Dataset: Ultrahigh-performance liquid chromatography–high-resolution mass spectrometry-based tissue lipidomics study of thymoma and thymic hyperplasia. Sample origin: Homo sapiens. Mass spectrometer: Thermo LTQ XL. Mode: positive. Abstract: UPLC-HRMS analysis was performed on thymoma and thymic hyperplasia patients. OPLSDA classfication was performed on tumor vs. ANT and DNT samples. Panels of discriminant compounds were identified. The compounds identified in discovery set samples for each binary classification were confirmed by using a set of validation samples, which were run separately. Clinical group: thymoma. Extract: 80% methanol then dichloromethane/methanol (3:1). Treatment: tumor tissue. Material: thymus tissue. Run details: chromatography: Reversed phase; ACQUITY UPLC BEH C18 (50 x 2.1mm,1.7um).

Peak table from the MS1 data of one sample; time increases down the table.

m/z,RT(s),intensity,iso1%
735.510,31,2.7e4,-
607.413,31,2.4e4,-
154.058,31,2.3e4,-
188.128,31,2.0e4,-
246.185,31,1.5e4,-
434.284,31,1.3e4,-
1111.629,31,1.2e4,-
462.859,32,1.3e5,-
148.003,32,1.2e5,-
176.936,32,8.9e4,-
358.200,32,8.0e4,19
199.990,32,6.1e4,-
283.741,32,5.7e4,-
446.885,32,5.4e4,-
204.118,32,4.4e4,-
592.441,32,3.9e4,-
154.072,32,3.7e4,-
384.843,32,3.5e4,-
480.830,32,3.4e4,-
130.086,32,3.4e4,-
246.170,32,2.9e4,-
749.543,32,2.8e4,-
464.857,32,2.1e4,-
120.101,32,1.8e4,-
365.155,32,1.5e4,-
196.914,32,1.5e4,-
254.019,32,1.4e4,-
359.946,32,1.4e4,-
307.043,33,1.1e5,-
275.211,33,1.0e5,-
201.933,33,8.9e4,-
235.180,33,6.8e4,-
337.907,33,5.1e4,-
241.154,33,4.4e4,-
400.817,33,4.3e4,-
328.883,33,3.7e4,-
306.263,33,3.6e4,-
198.711,33,3.4e4,-
614.807,33,2.9e4,-
198.714,33,2.9e4,-
402.816,33,2.6e4,-
630.780,33,2.4e4,-
242.925,33,2.4e4,-
489.854,33,2.1e4,-
248.870,33,2.0e4,-
965.930,33,2.0e4,-
618.197,33,1.9e4,-
162.108,33,1.7e4,-
176.128,33,1.5e4,-
241.485,33,1.5e4,-
578.415,33,1.4e4,-
162.117,33,1.4e4,-
104.397,33,1.4e4,-
196.754,33,1.3e4,-
322.054,33,1.1e4,-
170.032,34,1.2e5,-
114.066,34,1.0e5,-
105.103,34,9.4e4,-
262.237,34,8.6e4,-
120.065,34,7.8e4,-
150.058,34,7.8e4,-
494.806,34,6.8e4,-
196.833,34,6.1e4,-
203.149,34,5.8e4,-
114.892,34,5.7e4,-
147.076,34,4.2e4,-
133.105,34,4.0e4,-
344.858,34,4.0e4,-
394.872,34,3.0e4,-
162.116,34,3.0e4,-
152.022,34,3.0e4,-
410.845,34,2.9e4,-
429.304,34,2.5e4,-
172.133,34,2.3e4,-
353.881,34,2.3e4,-
334.294,34,2.2e4,-
496.805,34,2.0e4,-
264.843,34,2.0e4,-
217.165,34,1.3e4,-
134.026,34,1.2e4,-
196.983,34,1.2e4,-
290.269,35,1.3e5,11
127.122,35,7.9e4,-
258.899,35,7.0e4,-
299.243,35,6.8e4,-
206.885,35,3.3e4,-
812.321,35,2.9e4,-
106.049,35,2.6e4,-
277.104,35,2.4e4,-
152.056,35,2.4e4,-
130.049,35,2.1e4,-
205.097,35,1.8e4,-
207.998,35,1.6e4,-
133.060,35,1.5e4,-
439.189,35,1.5e4,-
315.408,35,1.3e4,-
274.873,36,7.7e4,-
629.373,36,4.9e4,-
409.160,36,4.7e4,-
144.101,36,3.8e4,-
124.922,36,2.8e4,-
387.185,36,2.6e4,-
258.110,36,2.5e4,-
200.068,36,1.8e4,-
437.196,37,4.8e4,-
1043.576,37,3.2e4,-
503.816,37,2.8e4,-
388.181,37,2.8e4,-
512.272,37,1.7e4,-
288.241,37,1.5e4,-
175.118,38,7.0e4,-
356.255,38,3.3e4,-
296.255,38,3.0e4,-
870.368,38,2.7e4,-
489.303,38,2.6e4,-
432.260,38,2.5e4,-
432.214,38,2.5e4,-
198.723,38,2.0e4,-
362.331,38,1.7e4,-
113.293,38,1.6e4,-
437.191,38,1.1e5,40
710.456,38,6.9e4,-
196.835,38,5.5e4,-
726.430,38,2.2e4,-
530.272,38,2.0e4,-
406.350,38,1.8e4,-
275.291,38,1.7e4,-
286.143,38,1.4e4,-
108.060,38,1.4e4,-
312.229,38,1.3e4,-
546.303,38,1.3e4,-
275.283,39,7.4e4,-
846.438,39,6.3e4,64
660.443,39,4.6e4,47
516.269,39,3.1e4,-
534.279,39,2.9e4,-
518.292,39,2.6e4,-
818.406,39,2.2e4,-
156.076,39,1.8e4,-
540.304,40,1.2e5,34
555.523,40,3.7e4,-
503.314,40,3.4e4,-
576.313,40,2.9e4,42
244.263,40,2.6e4,-
542.284,40,2.3e4,-
134.044,40,2.2e4,-
560.331,40,2.2e4,-
483.246,40,1.9e4,-
556.241,40,1.7e4,-
242.241,40,1.5e4,-
618.324,40,1.5e4,-
286.310,41,1.1e5,13
437.174,41,6.9e4,32
316.284,41,5.8e4,-
196.833,41,5.1e4,-
488.298,41,4.2e4,-
304.299,41,2.9e4,-
794.865,41,2.2e4,-
476.261,41,1.8e4,-
186.221,41,1.4e4,-
542.292,41,1.1e4,-
518.285,42,5.7e4,29
288.289,42,4.7e4,-
147.112,42,4.3e4,-
200.237,42,3.1e4,-
274.236,42,3.1e4,-
145.169,42,2.4e4,-
170.066,42,2.2e4,-
237.091,42,2.0e4,-
889.438,42,1.8e4,-
291.243,42,1.6e4,-
160.133,42,1.4e4,-
370.294,42,1.3e4,-
256.263,43,5.0e4,-
503.308,43,4.6e4,-
278.247,43,3.1e4,-
664.158,43,2.0e4,-
439.189,43,2.0e4,-
528.306,43,1.2e4,-
632.168,44,3.8e4,-
174.160,44,2.7e4,-
294.242,44,2.5e4,-
546.315,44,1.5e4,-
614.179,45,1.1e5,31
112.086,45,8.3e4,-
676.231,45,7.5e4,39
390.356,45,6.9e4,-
619.161,45,3.2e4,-
684.161,45,2.8e4,43
294.206,45,1.3e4,-
700.136,46,1.0e5,36
570.280,46,7.6e4,18
603.290,46,2.7e4,-
631.160,46,2.4e4,-
117.138,46,2.3e4,-
1115.443,46,2.1e4,55
440.335,46,1.5e4,-
414.320,46,1.3e4,-
522.256,46,1.3e4,-
341.315,46,9.5e4,-
